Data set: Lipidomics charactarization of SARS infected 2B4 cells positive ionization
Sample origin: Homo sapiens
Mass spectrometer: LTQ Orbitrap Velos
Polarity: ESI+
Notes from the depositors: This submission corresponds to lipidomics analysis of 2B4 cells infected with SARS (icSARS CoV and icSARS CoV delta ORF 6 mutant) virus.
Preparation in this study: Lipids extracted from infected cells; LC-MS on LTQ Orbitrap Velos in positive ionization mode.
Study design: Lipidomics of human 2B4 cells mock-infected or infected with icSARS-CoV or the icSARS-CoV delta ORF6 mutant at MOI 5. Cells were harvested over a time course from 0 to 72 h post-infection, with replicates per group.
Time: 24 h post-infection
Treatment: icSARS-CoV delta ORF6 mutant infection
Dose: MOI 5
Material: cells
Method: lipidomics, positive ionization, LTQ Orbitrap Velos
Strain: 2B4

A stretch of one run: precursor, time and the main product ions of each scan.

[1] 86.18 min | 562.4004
236.188	14
310.097	12
325.308	13
465.359	13
475.541	32
502.471	25
520.653	11
540.864	15
544.474	100
545.455	41

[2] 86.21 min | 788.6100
184.007	100
184.872	7
545.547	5
603.669	16
607.509	6
647.574	9
729.566	13
745.657	15
770.692	10
771.642	11

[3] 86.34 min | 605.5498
151.068	6
247.237	21
249.296	10
265.229	82
267.222	35
321.368	19
341.348	15
531.664	14
587.631	7
605.558	100

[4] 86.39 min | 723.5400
364.378	9
365.332	6
596.565	6
597.462	16
599.568	100
625.534	11
664.568	10
680.491	6
705.730	15
706.495	17

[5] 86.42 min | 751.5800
364.341	84
365.286	51
387.222	44
388.406	45
390.352	51
391.395	65
393.365	30
610.691	33
627.479	74
733.796	100

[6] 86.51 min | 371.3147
111.076	4
129.064	28
146.995	28
177.116	7
241.126	36
258.030	3
259.135	100
311.250	4
353.342	7
355.053	17

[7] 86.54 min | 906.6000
283.236	15
607.732	21
623.820	19
633.722	17
646.024	13
646.665	13
651.182	18
820.787	13
821.643	100
847.584	29

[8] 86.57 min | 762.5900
184.084	100
185.071	20
186.053	10
378.303	5
491.558	6
519.581	9
577.634	29
661.658	5
744.180	5
745.041	6

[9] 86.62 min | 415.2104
91.102	5
119.047	100
126.949	6
133.038	5
247.126	6
277.147	7
279.151	3
295.112	28
397.394	11

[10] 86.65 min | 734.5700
184.054	100
185.047	5
478.243	3
496.305	6
593.744	3
649.256	3
716.690	9
717.644	5

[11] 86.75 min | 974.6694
309.361	35
627.671	32
655.754	64
675.688	30
703.799	27
838.532	29
843.606	100
876.816	26
892.637	27
941.087	26

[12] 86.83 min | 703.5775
184.008	100
339.305	4
364.235	7
365.362	12
605.663	6
643.752	3
671.524	3
685.787	25
686.599	4

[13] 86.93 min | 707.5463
184.034	100
185.072	25
485.423	8
561.427	8
581.451	15
583.668	17
586.107	8
688.848	13
689.611	42
690.345	14

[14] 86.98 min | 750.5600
359.297	17
361.297	13
364.229	100
366.276	11
387.371	47
390.320	81
392.372	18
609.622	17
707.578	14
732.686	70

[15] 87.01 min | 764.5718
378.415	15
493.520	83
507.924	17
521.550	19
578.514	15
623.621	100
705.546	21
721.549	27
746.717	23
747.705	32

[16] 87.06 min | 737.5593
475.279	77
520.170	40
541.787	30
583.669	31
601.678	50
613.577	57
677.357	32
708.277	41
719.663	100
721.186	27

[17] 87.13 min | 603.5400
247.278	21
263.237	27
265.296	100
265.993	16
267.126	15
305.195	15
341.394	92
529.614	17
585.660	29
586.457	27

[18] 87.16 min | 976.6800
446.424	65
629.682	60
657.602	59
689.895	96
706.887	52
721.596	50
768.558	51
845.562	85
859.731	67
959.124	100

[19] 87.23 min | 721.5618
184.135	79
309.207	17
457.367	18
595.354	99
597.565	100
606.356	57
661.724	40
679.576	18
703.622	17
704.477	40

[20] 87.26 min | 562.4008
255.238	34
280.254	20
312.319	19
339.336	20
524.074	28
527.513	22
541.897	17
544.515	100
545.620	26
553.056	16

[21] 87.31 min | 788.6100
183.992	100
185.098	5
545.513	4
603.587	25
647.604	6
729.622	9
730.661	4
745.476	6
770.755	16
771.789	9

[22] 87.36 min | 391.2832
113.152	47
133.077	12
148.991	69
167.064	10
177.113	11
195.170	29
261.141	67
279.129	100
309.200	14
373.207	24

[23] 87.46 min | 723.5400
249.242	14
364.272	18
365.335	8
577.635	9
597.453	9
599.592	100
625.653	11
705.853	19
706.726	8
723.537	34

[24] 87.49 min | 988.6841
481.182	48
770.575	42
771.430	67
852.791	61
857.758	65
903.724	89
912.883	48
928.857	57
943.892	49
970.985	100

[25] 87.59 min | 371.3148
110.988	6
128.998	29
147.072	30
177.116	4
241.081	28
259.119	100
268.286	3
353.384	5
355.099	22

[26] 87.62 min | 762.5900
184.033	100
185.055	20
476.148	7
519.556	9
577.688	40
621.544	11
661.447	9
719.574	10
744.627	24
745.600	10

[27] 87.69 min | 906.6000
521.410	13
624.590	20
639.661	16
646.515	28
649.564	14
663.715	14
747.475	19
770.591	13
821.640	100
889.902	13

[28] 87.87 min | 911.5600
282.990	34
284.072	3
509.367	4
627.586	6
629.695	14
650.773	10
651.615	100
893.771	5

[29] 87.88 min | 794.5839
131.118	4
184.073	100
198.975	16
364.434	4
412.662	5
418.447	5
441.835	5
521.453	7
523.472	8
603.047	5

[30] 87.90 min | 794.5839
184.131	12
495.598	9
521.501	22
523.599	100
537.483	9
549.650	27
551.754	13
653.719	32
735.673	35
777.783	19

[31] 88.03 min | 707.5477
183.973	100
185.068	14
186.043	13
566.740	10
580.527	11
581.519	12
583.574	14
592.623	14
601.625	8
689.691	28

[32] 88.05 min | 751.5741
364.270	87
365.301	62
388.467	59
390.319	79
391.195	35
392.217	36
627.567	97
691.690	43
733.637	100
734.870	23

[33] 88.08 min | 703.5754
184.001	100
184.842	5
340.375	14
364.314	15
365.298	18
463.270	5
541.512	4
605.675	6
685.660	27
686.490	9

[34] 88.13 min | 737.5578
263.323	100
475.470	80
597.586	54
613.702	54
631.499	71
654.626	42
681.697	69
719.440	75
720.191	86
721.165	41

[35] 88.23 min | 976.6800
366.132	18
576.641	25
627.697	57
629.636	48
669.699	23
705.833	27
840.653	71
845.433	100
859.610	34
918.769	16

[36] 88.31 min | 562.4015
255.264	22
294.751	21
325.378	20
428.321	15
526.757	16
527.516	13
534.910	26
541.536	13
544.536	100
545.316	48

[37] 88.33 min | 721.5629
184.013	71
469.426	23
594.591	7
595.390	100
596.484	11
597.653	45
606.504	40
661.478	30
703.507	25
704.535	16

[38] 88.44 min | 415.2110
119.054	100
127.143	6
133.095	8
277.145	4
279.115	3
295.144	27
373.361	3
397.367	18
398.368	7
406.926	5

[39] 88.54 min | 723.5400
249.199	6
360.431	5
364.359	11
577.770	10
596.614	5
597.359	6
599.562	100
625.591	14
664.468	13
705.647	8

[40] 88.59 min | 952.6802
364.373	19
651.779	16
692.793	28
821.585	26
865.827	26
867.685	100
892.701	17
893.787	28
934.933	31
935.781	25

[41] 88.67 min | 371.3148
111.025	4
129.006	29
147.008	34
241.150	24
259.236	100
268.245	3
327.220	5
353.264	9
355.088	17

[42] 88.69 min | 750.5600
361.305	30
364.293	97
365.312	13
387.280	57
390.287	100
391.135	12
392.344	27
479.511	9
626.623	11
732.634	44

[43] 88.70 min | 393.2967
112.131	4
249.069	5
263.985	5
278.224	4
281.171	10
288.273	4
295.318	13
370.939	5
378.209	5
393.296	100

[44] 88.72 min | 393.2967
154.998	13
207.161	14
221.202	17
239.041	27
257.012	16
280.211	17
306.334	15
319.279	22
375.289	100
384.202	39

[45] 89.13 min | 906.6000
283.066	14
298.782	16
605.688	41
606.817	21
623.788	20
646.615	22
747.612	18
770.635	16
821.657	100
889.978	15

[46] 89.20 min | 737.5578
263.243	100
440.702	14
591.640	29
601.554	13
613.644	19
695.344	18
701.667	16
719.653	34
720.702	23
728.491	17

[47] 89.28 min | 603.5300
247.237	37
263.206	18
265.219	85
266.123	17
267.228	14
321.296	36
339.309	15
341.257	100
529.613	18
585.671	17

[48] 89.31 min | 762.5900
184.057	100
185.060	27
186.156	5
378.395	8
475.319	4
577.569	21
621.642	6
719.488	4
744.711	11
745.695	9

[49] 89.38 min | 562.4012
256.273	26
262.316	11
279.254	11
324.344	14
418.436	11
431.156	16
502.676	12
544.591	69
545.418	100
546.657	17

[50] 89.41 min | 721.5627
183.968	85
185.059	13
469.216	20
595.360	100
597.633	68
606.566	65
661.563	68
675.756	12
703.818	60
704.587	11

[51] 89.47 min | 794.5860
134.863	5
157.896	4
184.073	100
198.975	18
212.829	5
437.199	6
476.485	5
521.452	5
523.474	8
621.294	5

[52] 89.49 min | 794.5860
183.987	39
495.410	21
521.463	64
522.475	20
523.606	100
535.606	24
537.484	24
549.617	56
653.650	29
735.589	48

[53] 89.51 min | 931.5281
286.922	100
485.128	12
647.372	14
667.744	13
769.795	4
795.641	10
799.578	4
846.696	7
887.672	4
913.634	6

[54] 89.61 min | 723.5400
249.295	7
360.388	5
365.311	8
384.380	4
577.754	9
597.452	7
599.592	100
625.612	15
664.677	6
705.579	11

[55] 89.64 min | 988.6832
577.700	39
605.568	42
629.638	43
650.018	64
687.668	53
839.249	33
852.621	35
903.561	100
915.631	32
928.638	51

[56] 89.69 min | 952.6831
387.338	12
490.807	14
643.293	13
651.722	13
692.676	31
693.797	12
816.438	14
867.643	100
920.476	24
935.774	53

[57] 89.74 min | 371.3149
129.031	28
147.159	27
177.160	4
241.129	40
258.027	4
259.188	100
338.244	3
353.316	11
354.309	5
355.099	15

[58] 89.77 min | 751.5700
362.349	18
364.381	45
365.398	33
387.393	23
388.294	37
390.305	53
391.348	29
393.357	37
627.532	100
733.836	29

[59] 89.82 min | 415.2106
119.046	100
127.027	5
133.046	9
145.082	3
277.137	7
279.017	3
295.169	25
355.189	3
397.245	23
398.291	4

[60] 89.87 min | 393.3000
177.023	30
197.146	31
235.187	23
239.189	21
279.284	29
281.207	61
301.186	22
311.365	27
333.386	30
375.261	100

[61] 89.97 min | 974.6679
371.245	52
566.339	40
605.807	26
627.751	42
628.646	26
653.801	40
655.644	100
843.637	39
887.049	30
957.662	27

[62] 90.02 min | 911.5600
282.981	36
629.523	15
649.633	4
650.640	15
651.564	100

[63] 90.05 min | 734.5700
184.017	100
184.924	7
716.705	5
717.642	6
